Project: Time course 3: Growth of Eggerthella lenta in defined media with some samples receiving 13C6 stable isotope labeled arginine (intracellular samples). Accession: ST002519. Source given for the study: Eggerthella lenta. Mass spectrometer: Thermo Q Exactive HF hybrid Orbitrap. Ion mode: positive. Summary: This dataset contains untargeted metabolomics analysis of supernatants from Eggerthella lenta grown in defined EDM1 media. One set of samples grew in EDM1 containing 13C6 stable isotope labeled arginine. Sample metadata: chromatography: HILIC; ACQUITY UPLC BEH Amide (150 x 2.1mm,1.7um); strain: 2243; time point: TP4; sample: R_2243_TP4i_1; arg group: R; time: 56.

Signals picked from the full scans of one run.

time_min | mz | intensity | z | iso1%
1.24 | 362.803 | 1.1e5 | - | -
1.24 | 212.022 | 1.0e5 | - | -
1.24 | 217.098 | 9.0e4 | - | -
1.24 | 119.086 | 8.2e4 | - | -
1.24 | 164.143 | 7.7e4 | - | -
1.24 | 121.088 | 7.1e4 | - | -
1.24 | 359.947 | 5.5e5 | - | -
1.24 | 400.973 | 4.9e5 | - | -
1.24 | 114.115 | 3.8e5 | - | -
1.24 | 182.977 | 3.4e5 | - | -
1.24 | 137.000 | 3.2e5 | - | -
1.24 | 129.959 | 3.0e5 | - | -
1.24 | 125.972 | 2.6e5 | - | -
1.24 | 99.014 | 2.2e5 | - | -
1.24 | 232.027 | 2.2e5 | - | -
1.24 | 196.180 | 2.1e5 | - | -
1.24 | 196.048 | 1.5e5 | - | -
1.24 | 240.032 | 1.4e5 | - | -
1.24 | 253.048 | 1.4e5 | - | -
1.24 | 213.197 | 1.0e5 | - | -
1.24 | 266.259 | 8.9e4 | - | -
1.24 | 117.110 | 6.9e4 | - | -
1.25 | 114.069 | 5.3e5 | - | -
1.25 | 114.083 | 4.8e5 | - | -
1.25 | 320.882 | 4.3e5 | - | -
1.25 | 111.020 | 3.2e5 | - | -
1.25 | 448.338 | 1.8e5 | - | -
1.25 | 112.018 | 1.8e5 | - | -
1.25 | 116.952 | 1.4e5 | - | -
1.25 | 127.968 | 1.1e5 | - | -
1.25 | 111.985 | 1.1e5 | - | -
1.25 | 455.346 | 1.1e5 | - | -
1.25 | 441.832 | 8.5e4 | - | -
1.25 | 221.175 | 8.1e4 | - | -
1.25 | 136.112 | 8.1e4 | - | -
1.25 | 311.270 | 7.8e4 | - | -
1.25 | 213.161 | 7.5e4 | - | -
1.25 | 151.131 | 6.1e4 | - | -
1.26 | 114.082 | 1.8e5 | - | -
1.26 | 114.066 | 1.7e5 | - | -
1.26 | 212.129 | 7.9e4 | - | -
1.26 | 259.894 | 7.6e4 | - | -
1.26 | 84.045 | 7.2e4 | - | -
1.27 | 114.113 | 4.6e5 | - | -
1.27 | 209.138 | 2.2e5 | - | -
1.27 | 130.065 | 1.7e5 | - | -
1.27 | 415.212 | 1.2e5 | - | -
1.27 | 186.168 | 7.1e4 | - | -
1.27 | 139.992 | 6.0e4 | - | -
1.27 | 102.055 | 5.7e4 | - | -
1.28 | 169.170 | 5.6e5 | - | -
1.28 | 74.094 | 2.6e5 | - | -
1.28 | 114.435 | 2.3e5 | - | -
1.28 | 196.179 | 2.0e5 | - | -
1.28 | 126.128 | 1.7e5 | - | -
1.28 | 247.217 | 1.3e5 | - | -
1.28 | 200.192 | 1.2e5 | - | -
1.28 | 194.174 | 9.0e4 | - | -
1.28 | 70.942 | 8.8e4 | - | -
1.28 | 118.123 | 7.4e4 | - | -
1.28 | 197.167 | 7.2e4 | - | -
1.28 | 118.943 | 7.1e4 | - | -
1.29 | 115.097 | 2.6e5 | - | -
1.30 | 223.155 | 1.3e5 | - | -
1.30 | 117.960 | 6.1e4 | - | -
1.30 | 196.219 | 6.0e4 | - | -
1.31 | 74.060 | 1.6e5 | - | -
1.31 | 73.084 | 9.0e4 | - | -
1.31 | 159.027 | 8.6e4 | - | -
1.31 | 136.022 | 6.0e4 | - | -
1.31 | 264.244 | 5.9e4 | - | -
1.32 | 104.071 | 6.1e4 | - | -
1.33 | 209.946 | 1.7e5 | - | -
1.33 | 501.806 | 1.1e5 | - | -
1.34 | 289.249 | 4.9e5 | - | -
1.34 | 355.877 | 3.0e5 | - | -
1.34 | 464.891 | 2.0e5 | - | -
1.34 | 252.973 | 1.7e5 | - | -
1.34 | 195.994 | 1.5e5 | - | -
1.34 | 113.750 | 1.5e5 | - | -
1.34 | 318.908 | 1.2e5 | - | -
1.34 | 339.137 | 1.1e5 | - | -
1.34 | 373.887 | 1.0e5 | - | -
1.34 | 248.978 | 1.0e5 | - | -
1.34 | 314.217 | 8.9e4 | - | -
1.34 | 87.100 | 8.2e4 | - | -
1.34 | 234.115 | 7.7e4 | - | -
1.34 | 73.065 | 7.0e4 | - | -
1.34 | 78.042 | 6.8e4 | - | -
1.34 | 98.014 | 6.7e4 | - | -
1.34 | 214.032 | 4.0e5 | - | -
1.34 | 168.158 | 2.5e5 | - | -
1.34 | 291.999 | 1.9e5 | - | -
1.34 | 99.100 | 1.4e5 | - | -
1.34 | 211.181 | 1.3e5 | - | -
1.34 | 213.207 | 1.3e5 | - | -
1.34 | 115.959 | 1.2e5 | - | -
1.34 | 394.907 | 9.2e4 | - | -
1.34 | 482.405 | 9.0e4 | - | -
1.34 | 196.119 | 8.8e4 | - | -
1.34 | 167.090 | 8.7e4 | - | -
1.34 | 208.170 | 8.2e4 | - | -
1.34 | 171.185 | 5.5e4 | - | -
1.34 | 110.060 | 5.4e4 | - | -
1.35 | 96.081 | 5.4e5 | - | -
1.35 | 89.507 | 3.2e5 | - | -
1.35 | 327.174 | 2.9e5 | - | -
1.35 | 341.924 | 2.1e5 | - | -
1.35 | 309.254 | 2.1e5 | - | -
1.35 | 214.064 | 1.9e5 | - | -
1.35 | 113.748 | 1.5e5 | - | -
1.35 | 120.104 | 1.3e5 | - | -
1.35 | 141.990 | 1.3e5 | - | -
1.35 | 214.978 | 1.3e5 | - | -
1.35 | 182.939 | 1.2e5 | - | -
1.35 | 79.054 | 8.9e4 | - | -
1.35 | 220.170 | 7.5e4 | - | -
1.35 | 145.014 | 6.7e4 | - | -
1.36 | 214.109 | 4.0e5 | - | -
1.36 | 214.067 | 2.5e5 | - | -
1.36 | 154.967 | 1.7e5 | - | -
1.36 | 330.246 | 1.7e5 | - | -
1.36 | 215.105 | 1.6e5 | - | -
1.36 | 214.123 | 1.5e5 | - | -
1.36 | 183.001 | 1.0e5 | - | -
1.36 | 159.973 | 9.5e4 | - | -
1.36 | 214.054 | 9.5e4 | - | -
1.36 | 184.540 | 8.4e4 | - | -
1.36 | 90.507 | 7.3e4 | - | -
1.36 | 217.098 | 7.2e4 | - | -
1.36 | 257.043 | 6.9e4 | - | -
1.36 | 99.092 | 6.9e4 | - | -
1.37 | 230.175 | 6.6e5 | - | -
1.37 | 212.165 | 6.0e5 | - | -
1.37 | 88.095 | 5.9e4 | - | -
1.38 | 107.073 | 2.8e5 | - | -
1.38 | 197.167 | 7.2e4 | - | -
1.39 | 328.091 | 3.0e5 | - | -
1.39 | 408.788 | 1.2e5 | - | -
1.39 | 187.985 | 1.2e5 | - | -
1.39 | 155.118 | 9.0e4 | - | -
1.39 | 233.122 | 7.4e4 | - | -
1.39 | 195.113 | 6.8e4 | - | -
1.40 | 144.975 | 1.5e5 | - | -
1.40 | 247.217 | 8.1e4 | - | -
1.40 | 306.902 | 1.1e5 | - | -
1.41 | 92.037 | 6.3e5 | - | -
1.41 | 216.160 | 5.5e5 | - | -
1.41 | 224.012 | 3.2e5 | - | -
1.41 | 139.999 | 1.9e5 | - | -
1.41 | 327.096 | 6.8e4 | - | -
1.41 | 482.406 | 5.6e4 | - | -
1.41 | 226.128 | 5.3e4 | - | -
1.42 | 198.149 | 5.7e5 | - | -
1.42 | 196.161 | 2.1e5 | - | -
1.42 | 141.927 | 1.2e5 | - | -
1.42 | 198.196 | 7.7e4 | - | -
1.42 | 156.102 | 6.0e4 | - | -
1.43 | 138.092 | 4.9e5 | - | -
1.43 | 198.177 | 2.7e5 | - | -
1.43 | 209.138 | 2.6e5 | - | -
1.43 | 226.217 | 2.3e5 | - | -
1.43 | 214.116 | 2.3e5 | - | -
1.43 | 96.961 | 2.1e5 | - | -
1.43 | 284.058 | 2.1e5 | - | -
1.43 | 211.200 | 1.6e5 | - | -
1.43 | 214.060 | 1.5e5 | - | -
1.43 | 254.160 | 1.4e5 | - | -
1.43 | 141.991 | 1.1e5 | - | -
1.43 | 183.031 | 1.1e5 | - | -
1.43 | 407.824 | 9.6e4 | - | -
1.43 | 133.927 | 8.2e4 | - | -
1.43 | 141.971 | 7.6e4 | - | -
1.43 | 97.973 | 7.2e4 | - | -
1.43 | 196.220 | 7.2e4 | - | -
1.43 | 228.008 | 6.9e4 | - | -
1.43 | 145.989 | 5.1e4 | - | -
1.43 | 154.159 | 5.1e4 | - | -
1.43 | 393.795 | 4.7e4 | - | -
1.44 | 214.148 | 3.4e5 | - | -
1.44 | 289.027 | 1.0e5 | - | -
1.44 | 182.970 | 9.8e4 | - | -
1.44 | 108.518 | 9.6e4 | - | -
1.44 | 165.112 | 8.4e4 | - | -
1.44 | 136.022 | 8.2e4 | - | -
1.44 | 270.155 | 7.9e4 | - | -
1.44 | 218.091 | 6.9e4 | - | -
1.44 | 187.017 | 5.6e4 | - | -
1.44 | 111.055 | 4.7e4 | - | -
1.45 | 99.014 | 9.4e4 | - | -
1.45 | 304.902 | 5.8e4 | - | -
1.46 | 96.044 | 2.2e5 | - | -
1.46 | 214.127 | 1.2e5 | - | -
1.46 | 191.092 | 1.1e5 | - | -
1.46 | 298.186 | 7.8e4 | - | -
1.46 | 144.993 | 6.8e4 | - | -
1.46 | 313.144 | 5.8e4 | - | -
1.46 | 270.192 | 5.1e4 | - | -
1.47 | 60.045 | 5.1e5 | - | -
1.47 | 141.952 | 3.6e5 | - | -
